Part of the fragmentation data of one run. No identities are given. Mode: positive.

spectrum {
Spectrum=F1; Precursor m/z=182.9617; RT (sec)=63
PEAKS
• 162.9934 | 100
• 126.9712 | 21
• 131.9760 | 18
• 97.9713 | 17
• 153.0103 | 15
• 134.9984 | 13
• 163.9959 | 13
• 112.9657 | 10
• 144.9839 | 9
• 164.1125 | 9
• 182.9606 | 9
• 98.9789 | 8
• 107.0003 | 8
• 145.9841 | 8
• 154.9651 | 8
• 108.9621 | 7
• 117.0004 | 6
• 124.0163 | 6
• 140.9622 | 6
• 105.0000 | 6
• 141.0518 | 6
• 90.9466 | 6
• 58.9974 | 6
• 55.9076 | 5
• 132.9622 | 5
• 154.0678 | 5
• 117.9698 | 5
• 164.9929 | 5
• 136.0004 | 5
• 128.9717 | 5
• 154.0090 | 5
• 137.9717 | 4
• 96.9926 | 4
• 141.9598 | 4
• 146.9805 | 4
• 113.9654 | 4
}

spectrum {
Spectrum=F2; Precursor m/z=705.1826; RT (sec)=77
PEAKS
• 705.1859 | 100
• 122.9253 | 28
• 543.1353 | 15
• 232.9140 | 11
• 212.9552 | 10
• 124.9235 | 10
• 261.0058 | 9
• 344.0472 | 9
• 426.9902 | 9
• 554.9564 | 9
• 206.8814 | 8
• 283.0193 | 8
• 483.9478 | 8
• 343.9839 | 7
• 242.9680 | 7
• 303.9036 | 7
• 214.9496 | 7
• 250.9181 | 7
• 398.9284 | 7
• 234.9330 | 6
• 244.9857 | 6
• 354.8661 | 6
• 508.8762 | 6
• 267.0490 | 6
• 543.8972 | 6
• 315.0389 | 6
• 332.9190 | 6
• 435.8978 | 6
• 150.9787 | 6
• 578.0117 | 6
• 624.0706 | 6
• 315.9970 | 6
• 368.9012 | 6
• 544.1393 | 6
• 545.1477 | 6
• 567.8746 | 6
}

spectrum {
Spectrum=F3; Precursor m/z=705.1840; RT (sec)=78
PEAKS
• 705.1852 | 100
• 543.1382 | 30
• 122.9236 | 12
• 264.9630 | 8
• 302.9460 | 7
• 480.8898 | 7
• 212.9545 | 6
• 312.8873 | 6
• 286.0114 | 6
• 584.8669 | 6
• 646.8589 | 6
• 150.9777 | 5
• 611.2963 | 5
• 329.0237 | 5
• 544.1356 | 5
• 555.0056 | 5
• 214.9772 | 5
• 480.9899 | 5
• 136.9403 | 5
• 590.8665 | 5
• 132.9656 | 5
• 286.9719 | 5
• 426.8259 | 5
• 662.9501 | 4
• 205.9134 | 4
• 328.9110 | 4
• 342.8602 | 4
• 354.8480 | 4
• 375.9522 | 4
• 412.8499 | 4
• 500.8826 | 4
• 258.9478 | 4
• 427.0268 | 4
• 232.9535 | 4
• 240.8654 | 4
• 294.9553 | 4
}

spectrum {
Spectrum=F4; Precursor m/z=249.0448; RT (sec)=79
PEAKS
• 129.0034 | 100
• 111.0031 | 56
• 101.0076 | 55
• 147.0123 | 49
• 113.0070 | 37
• 161.0291 | 34
• 119.0178 | 31
• 171.0137 | 30
• 155.0177 | 29
• 173.0309 | 28
• 82.9974 | 28
• 131.0184 | 22
• 189.0225 | 19
• 143.0177 | 18
• 130.0338 | 14
• 165.0267 | 14
• 59.0318 | 11
• 69.0363 | 11
• 174.0307 | 11
• 123.0057 | 10
• 112.8953 | 10
• 124.0073 | 10
• 62.9818 | 9
• 114.0119 | 9
• 162.9957 | 9
• 162.0301 | 9
• 181.0065 | 9
• 133.0315 | 8
• 126.0143 | 8
• 137.0056 | 8
• 221.0479 | 8
• 154.0102 | 8
• 156.0187 | 8
• 132.0191 | 7
• 185.0458 | 7
• 122.9228 | 7
}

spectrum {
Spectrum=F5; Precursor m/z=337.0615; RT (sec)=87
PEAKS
• 217.0191 | 100
• 119.0188 | 57
• 229.0161 | 44
• 113.0083 | 42
• 82.9953 | 37
• 219.0323 | 30
• 155.0181 | 27
• 128.0240 | 26
• 247.0320 | 26
• 94.9969 | 25
• 111.0048 | 24
• 218.0215 | 23
• 159.0121 | 21
• 171.0122 | 19
• 177.0273 | 19
• 143.0193 | 19
• 199.0097 | 17
• 277.0455 | 17
• 161.0255 | 17
• 175.0078 | 17
• 127.0243 | 16
• 129.0988 | 14
• 173.0304 | 14
• 123.0027 | 14
• 273.0278 | 14
• 103.0239 | 13
• 109.9637 | 13
• 200.9736 | 13
• 93.0171 | 12
• 178.0592 | 12
• 96.9939 | 12
• 231.0314 | 12
• 235.0321 | 12
• 141.0218 | 12
• 159.0339 | 12
• 230.0216 | 11
}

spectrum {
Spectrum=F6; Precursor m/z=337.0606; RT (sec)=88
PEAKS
• 113.0075 | 100
• 119.0181 | 69
• 217.0179 | 64
• 123.0033 | 45
• 131.0195 | 41
• 127.0224 | 41
• 101.0071 | 40
• 218.0224 | 38
• 199.0079 | 35
• 82.9973 | 33
• 185.0304 | 30
• 235.0261 | 28
• 85.0117 | 27
• 111.0044 | 26
• 144.0213 | 25
• 145.0314 | 25
• 139.0229 | 25
• 189.0226 | 25
• 216.0327 | 25
• 94.9967 | 24
• 219.0308 | 23
• 171.0119 | 23
• 137.0004 | 22
• 173.0317 | 20
• 249.0424 | 18
• 103.0252 | 18
• 50.8962 | 18
• 155.0190 | 18
• 190.0288 | 18
• 232.0331 | 17
• 215.0086 | 17
• 128.9881 | 17
• 335.0881 | 17
• 212.0326 | 16
• 231.0325 | 15
• 100.1131 | 15
}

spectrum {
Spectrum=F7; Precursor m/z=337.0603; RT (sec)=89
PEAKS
• 131.0184 | 100
• 113.0081 | 96
• 217.0195 | 91
• 231.0344 | 86
• 219.0301 | 82
• 155.0178 | 78
• 82.9974 | 70
• 143.0186 | 54
• 123.0046 | 45
• 249.0437 | 35
• 247.0284 | 32
• 101.0140 | 31
• 111.0023 | 31
• 173.0299 | 30
• 248.0371 | 30
• 229.0196 | 27
• 252.0556 | 27
• 237.0386 | 25
• 132.9899 | 25
• 159.0103 | 25
• 231.0135 | 23
• 121.0044 | 22
• 124.0131 | 22
• 157.0331 | 22
• 167.0128 | 22
• 189.0251 | 22
• 216.9195 | 22
• 137.0302 | 22
• 279.0518 | 22
• 91.0046 | 21
• 144.0064 | 21
• 211.0358 | 21
• 201.0209 | 20
• 145.0576 | 20
• 83.9970 | 19
• 165.0175 | 19
}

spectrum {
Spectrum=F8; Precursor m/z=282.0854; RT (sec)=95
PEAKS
• 192.0554 | 100
• 162.0434 | 53
• 153.0373 | 42
• 82.9970 | 41
• 155.0184 | 38
• 183.0484 | 37
• 144.0339 | 36
• 174.0423 | 34
• 143.0177 | 31
• 127.0390 | 30
• 85.0276 | 28
• 147.0383 | 28
• 193.0581 | 26
• 138.0320 | 25
• 132.0336 | 23
• 167.0186 | 22
• 145.0493 | 21
• 73.0272 | 19
• 127.0269 | 19
• 221.0555 | 17
• 126.0127 | 16
• 203.0410 | 16
• 113.0077 | 15
• 245.0503 | 15
• 61.0270 | 15
• 173.0271 | 15
• 111.0038 | 13
• 156.0165 | 13
• 233.0536 | 13
• 45.0348 | 12
• 123.0032 | 12
• 138.9976 | 12
• 135.0290 | 11
• 94.9971 | 11
• 156.0443 | 11
• 168.0219 | 11
}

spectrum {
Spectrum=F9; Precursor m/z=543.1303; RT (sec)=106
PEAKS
• 543.1316 | 100
• 351.0526 | 9
• 291.0456 | 7
• 172.9846 | 7
• 245.0487 | 6
• 292.9680 | 6
• 382.0230 | 6
• 229.9830 | 6
• 533.9814 | 6
• 364.0138 | 6
• 191.9763 | 6
• 167.9577 | 5
• 387.9445 | 5
• 271.0716 | 5
• 366.0304 | 5
• 398.0739 | 4
• 215.9717 | 4
• 292.8359 | 4
• 365.0123 | 4
• 338.9389 | 3
}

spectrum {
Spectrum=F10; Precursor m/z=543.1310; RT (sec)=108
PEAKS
• 543.1359 | 100
• 127.9422 | 15
• 130.9619 | 13
• 127.0398 | 12
• 201.9777 | 11
• 240.9764 | 10
• 245.0506 | 9
• 187.9776 | 9
• 277.0057 | 9
• 215.9687 | 9
• 380.0294 | 9
• 366.9205 | 9
• 163.9758 | 8
• 397.0329 | 8
• 271.9982 | 8
• 324.0317 | 8
• 477.2646 | 8
• 127.9640 | 8
• 292.9625 | 7
• 372.1096 | 7
• 302.0454 | 7
• 527.0598 | 7
• 308.9395 | 6
• 381.0746 | 6
• 219.0549 | 5
• 294.0074 | 5
}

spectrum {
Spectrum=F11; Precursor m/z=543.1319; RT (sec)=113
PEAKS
• 543.1293 | 100
• 144.0640 | 11
• 248.9156 | 10
• 541.1213 | 8
• 237.9872 | 8
• 232.0855 | 8
• 382.0209 | 8
• 173.9590 | 6
• 136.0613 | 6
• 166.9719 | 6
• 201.9559 | 6
• 158.0392 | 6
• 200.9836 | 6
}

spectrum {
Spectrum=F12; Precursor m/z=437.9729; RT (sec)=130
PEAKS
• 201.9565 | 100
• 219.9665 | 88
• 101.9758 | 58
• 131.9502 | 56
• 72.9369 | 46
• 173.9595 | 39
• 347.9776 | 37
• 393.9855 | 37
• 115.9560 | 32
• 145.9667 | 31
• 187.9395 | 29
• 205.9505 | 26
• 228.9780 | 23
• 83.9655 | 22
• 143.9502 | 21
• 158.9758 | 20
• 303.9851 | 20
• 213.9937 | 19
• 332.9910 | 19
• 304.9965 | 19
• 102.9488 | 18
• 157.9648 | 18
• 149.9601 | 17
• 155.9478 | 17
• 306.9755 | 16
• 230.0249 | 15
• 163.9740 | 15
• 200.9834 | 15
• 242.9940 | 15
• 150.9669 | 14
• 90.9482 | 14
• 129.9714 | 13
• 132.9585 | 13
• 130.9787 | 13
• 329.9700 | 13
• 171.9489 | 12
}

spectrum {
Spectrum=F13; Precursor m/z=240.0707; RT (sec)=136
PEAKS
• 58.0649 | 100
• 66.0186 | 78
• 84.0805 | 77
• 83.0121 | 57
• 81.0330 | 54
• 109.0165 | 54
• 89.0749 | 53
• 91.0539 | 50
• 168.0999 | 50
• 194.0830 | 50
• 128.1045 | 49
• 115.0406 | 48
• 129.1112 | 48
• 158.9843 | 48
• 118.9782 | 44
• 149.0596 | 43
• 133.0516 | 42
• 205.0362 | 42
• 71.0706 | 40
• 98.0980 | 40
• 70.0639 | 39
• 86.0992 | 38
• 189.0337 | 38
• 55.0180 | 37
• 131.0920 | 36
• 196.0932 | 35
• 149.1086 | 34
• 45.0325 | 33
• 87.0456 | 30
• 119.0379 | 30
• 121.0640 | 30
• 97.9693 | 29
• 85.0650 | 28
• 139.0262 | 28
• 107.0502 | 27
}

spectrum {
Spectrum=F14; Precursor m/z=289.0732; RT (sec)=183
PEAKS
• 127.0384 | 100
• 139.0401 | 46
• 69.0030 | 14
• 123.0430 | 13
• 61.0343 | 12
• 71.0004 | 12
• 95.0487 | 12
• 103.0405 | 10
• 86.9518 | 10
• 145.0676 | 10
• 167.0342 | 9
• 199.9795 | 8
• 141.0674 | 8
• 81.0361 | 8
• 135.0431 | 8
• 132.0541 | 7
• 131.9511 | 6
• 158.0564 | 5
• 208.8817 | 5
• 203.0642 | 5
• 68.9456 | 5
}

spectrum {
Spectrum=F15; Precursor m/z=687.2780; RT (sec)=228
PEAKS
• 188.0699 | 100
• 205.0960 | 75
• 206.1002 | 31
• 189.0782 | 17
• 144.0828 | 8
• 146.0577 | 7
• 159.0921 | 6
• 188.0938 | 6
• 144.0426 | 6
• 137.0553 | 5
• 526.9628 | 5
• 588.0994 | 5
}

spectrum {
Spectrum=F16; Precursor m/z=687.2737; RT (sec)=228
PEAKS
• 188.0699 | 100
• 205.0977 | 63
• 206.1016 | 10
• 146.0626 | 9
• 205.1585 | 6
• 118.0659 | 5
• 189.0747 | 5
• 548.9990 | 4
• 132.0797 | 4
• 142.0630 | 4
• 130.0664 | 4
• 511.9257 | 3
• 205.9092 | 3
• 144.0786 | 3
• 463.0152 | 3
• 354.0703 | 3
}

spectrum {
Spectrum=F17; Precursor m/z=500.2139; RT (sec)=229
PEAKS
• 137.0595 | 100
• 303.1192 | 18
• 327.0820 | 15
• 145.0464 | 14
• 153.0549 | 9
• 372.1092 | 8
• 310.0202 | 7
• 273.1073 | 7
• 351.9259 | 6
• 241.0808 | 5
}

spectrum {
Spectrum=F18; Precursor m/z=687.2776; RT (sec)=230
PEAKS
• 205.0958 | 100
• 188.0716 | 93
• 189.0730 | 26
• 206.0983 | 13
• 159.0901 | 10
• 146.0598 | 6
• 137.0651 | 5
• 105.0691 | 5
• 170.0603 | 4
• 466.0122 | 4
• 117.0603 | 3
• 332.0767 | 3
• 132.0839 | 3
• 76.9119 | 3
• 147.0609 | 3
• 303.1218 | 2
}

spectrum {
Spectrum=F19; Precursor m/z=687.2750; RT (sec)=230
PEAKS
• 188.0704 | 100
• 205.0968 | 93
• 206.1017 | 18
• 189.0701 | 12
• 205.9003 | 8
• 146.0610 | 7
• 336.8581 | 5
• 292.0103 | 5
• 206.1474 | 4
• 307.0849 | 4
• 338.1208 | 4
• 367.1438 | 4
• 523.1519 | 4
• 362.1443 | 3
}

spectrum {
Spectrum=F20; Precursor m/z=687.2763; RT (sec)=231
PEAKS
• 205.0965 | 100
• 188.0709 | 93
• 189.0703 | 14
• 146.0618 | 13
• 206.0947 | 10
• 190.0769 | 7
• 200.7844 | 5
• 159.0894 | 5
• 69.9737 | 4
• 136.0681 | 4
• 188.0957 | 4
• 201.0067 | 4
• 118.0625 | 4
• 188.0373 | 3
• 616.9680 | 3
}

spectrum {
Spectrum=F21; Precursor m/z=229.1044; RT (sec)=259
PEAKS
• 167.0701 | 100
• 78.0454 | 22
• 168.0761 | 19
• 123.0417 | 17
• 90.9478 | 11
• 90.0469 | 10
• 181.0858 | 9
• 122.0407 | 9
• 149.0573 | 7
• 212.1000 | 7
• 137.9638 | 7
• 202.1311 | 7
• 150.0608 | 6
• 133.9501 | 6
• 149.0251 | 6
• 180.0776 | 6
• 158.9576 | 6
• 130.9420 | 5
• 119.0908 | 5
• 115.0622 | 4
• 131.0499 | 4
• 100.1101 | 4
}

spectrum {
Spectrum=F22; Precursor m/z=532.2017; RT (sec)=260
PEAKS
• 191.0703 | 100
• 215.0670 | 29
• 85.0299 | 27
• 173.0568 | 25
• 97.0270 | 15
• 192.0768 | 15
• 127.0367 | 11
• 353.1252 | 10
• 211.0729 | 10
• 103.0369 | 9
• 176.0443 | 9
• 189.0510 | 9
• 245.0815 | 9
• 532.2043 | 9
• 161.0590 | 9
• 284.0717 | 8
• 239.0692 | 8
• 217.0845 | 7
• 163.0617 | 7
• 275.0603 | 7
• 145.0461 | 6
• 354.1425 | 6
• 187.0791 | 5
• 364.9321 | 5
• 147.0473 | 5
• 197.9677 | 5
• 318.1036 | 5
}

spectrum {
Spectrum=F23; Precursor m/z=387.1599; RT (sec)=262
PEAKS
• 387.1652 | 100
• 226.0182 | 12
• 152.0461 | 11
• 250.1211 | 10
• 179.0335 | 9
• 343.1003 | 9
• 72.0809 | 8
• 105.0685 | 8
• 234.1122 | 6
• 323.0775 | 5
}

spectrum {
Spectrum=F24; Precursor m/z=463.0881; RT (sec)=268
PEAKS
• 287.0551 | 100
• 288.0610 | 11
• 463.0835 | 11
• 137.0251 | 3
• 231.0678 | 3
• 213.0553 | 3
• 242.0540 | 2
• 289.0579 | 2
• 259.0617 | 2
}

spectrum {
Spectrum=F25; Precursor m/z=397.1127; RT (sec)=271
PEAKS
• 189.0545 | 100
• 217.0491 | 84
• 235.0615 | 40
• 236.0643 | 20
• 218.0565 | 15
• 190.0575 | 8
• 121.8504 | 7
• 178.1682 | 6
• 181.0897 | 5
• 260.0641 | 5
• 201.0042 | 5
• 235.0955 | 5
• 251.1052 | 3
• 295.0544 | 3
}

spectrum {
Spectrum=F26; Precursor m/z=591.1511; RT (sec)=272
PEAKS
• 139.0376 | 100
• 301.0708 | 39
• 287.0548 | 22
• 283.0593 | 22
• 591.1464 | 13
• 421.0964 | 10
• 123.0458 | 10
• 151.0379 | 10
• 203.0673 | 10
• 199.0719 | 9
• 258.0467 | 9
• 100.0366 | 8
• 131.0509 | 8
• 283.9013 | 7
• 133.0402 | 7
• 137.0193 | 7
• 303.0871 | 7
• 440.1031 | 7
• 213.0550 | 6
• 179.0342 | 6
• 185.1252 | 6
• 217.0516 | 6
• 412.1035 | 6
• 257.0529 | 6
• 245.0465 | 6
• 147.0447 | 6
• 288.0665 | 6
• 102.0575 | 5
• 150.0544 | 5
• 299.0519 | 5
• 439.1048 | 5
• 139.0674 | 5
• 411.1193 | 5
• 451.0779 | 5
• 291.0788 | 5
• 259.0536 | 5
}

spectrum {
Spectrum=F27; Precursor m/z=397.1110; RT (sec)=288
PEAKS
• 235.0603 | 100
• 190.0652 | 16
• 236.0621 | 14
• 193.0453 | 8
• 151.0393 | 7
• 191.0661 | 7
• 395.1332 | 7
• 125.0586 | 5
• 235.9735 | 5
• 192.0735 | 4
• 395.0607 | 4
• 153.0196 | 4
• 276.9798 | 4
• 176.8254 | 4
• 380.0124 | 4
• 123.0865 | 3
• 194.0427 | 3
• 236.9789 | 3
}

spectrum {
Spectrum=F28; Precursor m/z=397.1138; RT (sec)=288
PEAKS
• 235.0597 | 100
• 151.0389 | 16
• 236.0654 | 15
• 190.0638 | 9
• 191.0712 | 7
• 217.0512 | 7
• 193.0480 | 7
• 228.9710 | 6
• 125.0574 | 5
• 135.0861 | 5
• 190.0880 | 5
• 197.8807 | 5
• 244.9659 | 5
• 162.0673 | 5
• 97.0412 | 4
• 92.0551 | 4
• 107.0819 | 4
• 145.0583 | 3
• 163.0351 | 3
• 166.8766 | 3
• 262.2018 | 3
• 235.2309 | 3
• 290.9974 | 3
• 247.9439 | 2
• 395.1305 | 2
• 235.8121 | 2
• 381.1250 | 2
}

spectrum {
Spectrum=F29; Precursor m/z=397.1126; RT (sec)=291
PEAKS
• 235.0598 | 100
• 151.0383 | 13
• 236.0635 | 11
• 191.0692 | 9
• 193.0481 | 7
• 190.0606 | 4
• 161.0614 | 4
• 135.0792 | 3
• 217.0480 | 3
• 237.0708 | 3
}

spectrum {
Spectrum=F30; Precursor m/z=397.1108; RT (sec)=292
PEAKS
• 235.0601 | 100
• 151.0391 | 15
• 236.0617 | 11
• 217.0512 | 9
• 190.0643 | 8
• 191.0707 | 6
• 193.0482 | 5
• 161.0599 | 4
• 149.0568 | 3
}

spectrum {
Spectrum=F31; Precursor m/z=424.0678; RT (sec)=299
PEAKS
• 153.0184 | 100
• 240.0305 | 39
• 424.0705 | 16
• 317.0128 | 15
• 319.0291 | 15
• 307.0247 | 13
• 68.9967 | 10
• 154.0215 | 10
• 194.0255 | 9
• 406.0573 | 8
• 155.0188 | 8
• 298.9955 | 7
• 212.0462 | 7
• 88.0379 | 7
• 171.0254 | 6
• 179.0149 | 6
• 239.9683 | 6
• 254.0523 | 6
• 120.0100 | 6
• 164.0154 | 6
• 272.0608 | 6
• 147.0442 | 6
• 272.1223 | 6
• 271.0041 | 6
• 250.0008 | 6
• 123.0451 | 5
• 195.0130 | 5
• 219.0175 | 5
• 233.0361 | 5
• 289.0183 | 5
• 196.9938 | 5
• 255.0256 | 5
• 135.0432 | 5
• 231.0052 | 5
• 335.0213 | 5
• 389.0522 | 5
}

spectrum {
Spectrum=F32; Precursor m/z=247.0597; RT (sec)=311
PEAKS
• 247.0591 | 100
• 91.0528 | 21
• 146.0699 | 14
• 94.0412 | 13
• 89.0389 | 13
• 106.0372 | 13
• 245.0412 | 12
• 117.0706 | 12
• 137.0809 | 12
• 68.9969 | 11
• 127.0526 | 11
• 187.0074 | 10
• 201.0555 | 10
• 71.0474 | 9
• 126.0487 | 9
• 84.0808 | 9
• 105.0431 | 8
• 155.0582 | 8
• 161.0606 | 8
• 115.0557 | 8
• 69.0144 | 6
}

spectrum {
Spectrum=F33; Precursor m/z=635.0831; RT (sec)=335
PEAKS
• 343.9965 | 100
• 345.0045 | 52
• 483.0418 | 43
• 326.9951 | 16
• 482.0366 | 14
• 342.9858 | 13
• 375.0210 | 11
• 317.0078 | 11
• 222.9635 | 11
• 194.9731 | 11
• 346.0029 | 11
• 482.6603 | 10
• 484.0184 | 10
• 343.0157 | 9
• 287.9749 | 9
• 329.0178 | 9
• 339.0963 | 9
• 348.0008 | 9
• 363.0178 | 8
• 349.0077 | 8
• 210.9714 | 7
• 319.0319 | 7
• 327.0226 | 7
• 327.9954 | 7
• 357.0056 | 7
• 237.9577 | 6
• 209.9979 | 6
• 497.0533 | 6
• 301.9891 | 6
• 346.9874 | 6
• 465.0336 | 6
• 248.9856 | 6
• 498.0576 | 6
• 260.9796 | 6
• 277.0970 | 6
• 381.0100 | 6
}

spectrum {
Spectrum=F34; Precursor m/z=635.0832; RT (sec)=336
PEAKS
• 345.0051 | 100
• 343.9973 | 81
• 483.0337 | 67
• 482.0304 | 32
• 123.0439 | 29
• 497.0611 | 26
• 326.9891 | 23
• 206.9719 | 23
• 330.0139 | 22
• 635.0839 | 22
• 346.0057 | 20
• 310.9926 | 18
• 362.0016 | 18
• 363.0121 | 17
• 317.0126 | 16
• 211.9723 | 15
• 464.0223 | 14
• 223.9592 | 14
• 318.0166 | 14
• 500.0432 | 14
• 357.0040 | 13
• 381.0166 | 12
• 207.9717 | 12
• 228.9047 | 12
• 316.0109 | 11
• 484.0329 | 11
• 204.9686 | 11
• 300.9888 | 11
• 165.0518 | 11
• 346.9995 | 11
• 485.0440 | 11
• 472.0559 | 10
• 498.0450 | 10
• 319.0117 | 10
• 510.0586 | 10
• 210.9700 | 10
}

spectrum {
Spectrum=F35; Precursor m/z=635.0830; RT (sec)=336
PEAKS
• 343.9972 | 100
• 345.0053 | 65
• 483.0351 | 30
• 482.0346 | 21
• 317.0135 | 20
• 497.0546 | 15
• 314.9957 | 11
• 326.9962 | 11
• 363.0217 | 10
• 234.9776 | 9
• 484.0442 | 9
• 318.0155 | 8
• 302.9991 | 8
• 362.0074 | 7
• 346.0101 | 7
• 319.0048 | 7
• 496.0345 | 7
• 635.0773 | 7
• 232.9653 | 7
• 316.0025 | 6
• 300.0068 | 6
• 500.0480 | 6
• 194.9727 | 6
• 344.1172 | 6
• 227.9902 | 6
• 274.1078 | 6
• 391.1590 | 6
• 123.0491 | 5
• 392.0097 | 5
• 599.0631 | 5
• 320.0075 | 5
• 485.0353 | 5
• 296.9998 | 5
• 195.9756 | 5
• 268.9315 | 5
• 139.0343 | 5
}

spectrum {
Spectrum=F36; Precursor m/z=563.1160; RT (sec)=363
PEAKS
• 259.0599 | 100
• 271.0595 | 99
• 393.0959 | 80
• 213.0557 | 33
• 163.0392 | 22
• 189.0550 | 18
• 241.0512 | 17
• 185.0626 | 15
• 123.0428 | 14
• 122.8993 | 13
• 247.0590 | 13
• 153.0221 | 13
• 207.0690 | 12
• 217.0467 | 12
• 147.0438 | 11
• 154.0186 | 11
• 260.0637 | 10
• 392.9773 | 10
• 394.1024 | 10
• 161.0630 | 10
• 151.0406 | 9
• 161.0246 | 9
• 149.0221 | 9
• 333.0778 | 8
• 173.0573 | 8
• 307.0421 | 7
• 231.0704 | 7
• 141.8224 | 7
• 145.0283 | 7
• 273.0704 | 7
• 395.0996 | 7
• 349.9741 | 7
• 411.1303 | 7
• 412.1056 | 7
• 373.0652 | 6
• 215.0772 | 6
}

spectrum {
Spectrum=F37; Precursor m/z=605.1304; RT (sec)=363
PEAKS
• 301.0691 | 100
• 139.0397 | 72
• 123.0442 | 58
• 283.0575 | 34
• 163.0373 | 21
• 435.1061 | 21
• 164.0410 | 16
• 153.0200 | 15
• 273.0752 | 15
• 302.0636 | 15
• 151.0335 | 13
• 241.0527 | 13
• 255.0655 | 9
• 256.0667 | 9
• 48.9201 | 8
• 140.0419 | 8
• 175.0391 | 8
• 303.0802 | 8
• 173.0626 | 8
• 344.0788 | 8
• 247.0670 | 7
• 271.0581 | 7
• 376.9830 | 7
• 378.1095 | 7
• 86.0209 | 7
• 165.0544 | 7
• 273.1156 | 7
• 203.0689 | 7
• 242.0498 | 7
• 453.1216 | 6
• 346.0091 | 6
• 435.0197 | 6
• 251.7299 | 5
• 301.1238 | 5
• 451.0161 | 5
• 443.1003 | 4
}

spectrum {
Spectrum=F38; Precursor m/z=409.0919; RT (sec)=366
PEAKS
• 283.0602 | 100
• 187.0375 | 21
• 299.0547 | 21
• 153.0672 | 17
• 287.0516 | 17
• 72.0803 | 17
• 237.0546 | 16
• 181.0658 | 15
• 165.0527 | 13
• 213.0150 | 13
• 255.0626 | 13
• 368.6689 | 13
• 189.0638 | 12
• 193.0512 | 12
• 238.0632 | 12
• 185.0600 | 11
• 229.0515 | 11
• 397.1991 | 11
• 259.0666 | 10
• 95.0502 | 10
• 151.0410 | 10
• 271.0585 | 10
• 108.0423 | 10
• 209.0618 | 10
• 409.0911 | 10
• 123.0453 | 9
• 249.0742 | 9
• 272.0628 | 9
• 286.1090 | 9
• 146.0628 | 9
• 175.0371 | 9
• 211.0657 | 9
• 273.1554 | 9
• 200.0487 | 8
• 273.0716 | 8
• 300.0599 | 8
}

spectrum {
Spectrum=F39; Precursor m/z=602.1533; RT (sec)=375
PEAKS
• 151.0398 | 100
• 455.1049 | 44
• 153.0202 | 29
• 303.0823 | 20
• 163.0393 | 18
• 456.0852 | 15
• 181.0524 | 11
• 269.0432 | 11
• 286.0728 | 11
• 164.0577 | 10
• 266.1500 | 10
• 272.0653 | 10
• 285.0766 | 10
• 189.0097 | 9
• 199.0738 | 9
• 444.0607 | 9
• 301.0365 | 9
• 301.0776 | 9
• 271.0597 | 8
• 193.0500 | 8
• 291.0870 | 8
• 243.1163 | 8
• 327.1960 | 7
• 570.2031 | 7
• 255.0629 | 7
• 139.0413 | 7
• 187.1453 | 7
• 313.0775 | 6
• 375.1698 | 6
• 565.1176 | 6
• 123.0435 | 6
• 407.0653 | 6
• 161.0455 | 5
• 289.0736 | 5
}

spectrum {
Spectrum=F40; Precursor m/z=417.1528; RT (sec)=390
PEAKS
• 167.0694 | 100
• 417.1557 | 41
• 181.0501 | 20
• 387.1415 | 16
• 155.0621 | 9
• 168.0737 | 9
• 233.0790 | 8
• 173.0586 | 8
• 115.0536 | 6
• 205.0870 | 5
• 388.1438 | 5
• 145.0635 | 4
• 106.0403 | 4
• 117.0692 | 4
• 123.0430 | 4
• 122.0347 | 4
• 153.0529 | 3
• 182.0532 | 3
• 174.0667 | 3
• 48.9459 | 3
• 78.0463 | 2
• 134.0332 | 2
• 167.1033 | 2
• 234.0778 | 2
}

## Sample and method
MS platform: Bruker Daltonics maXis series
Preparation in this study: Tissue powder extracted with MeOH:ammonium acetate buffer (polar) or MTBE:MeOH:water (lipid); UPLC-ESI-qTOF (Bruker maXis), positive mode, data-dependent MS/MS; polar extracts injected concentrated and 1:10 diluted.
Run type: pooled QC
Method: concentrated injection, positive mode
Project: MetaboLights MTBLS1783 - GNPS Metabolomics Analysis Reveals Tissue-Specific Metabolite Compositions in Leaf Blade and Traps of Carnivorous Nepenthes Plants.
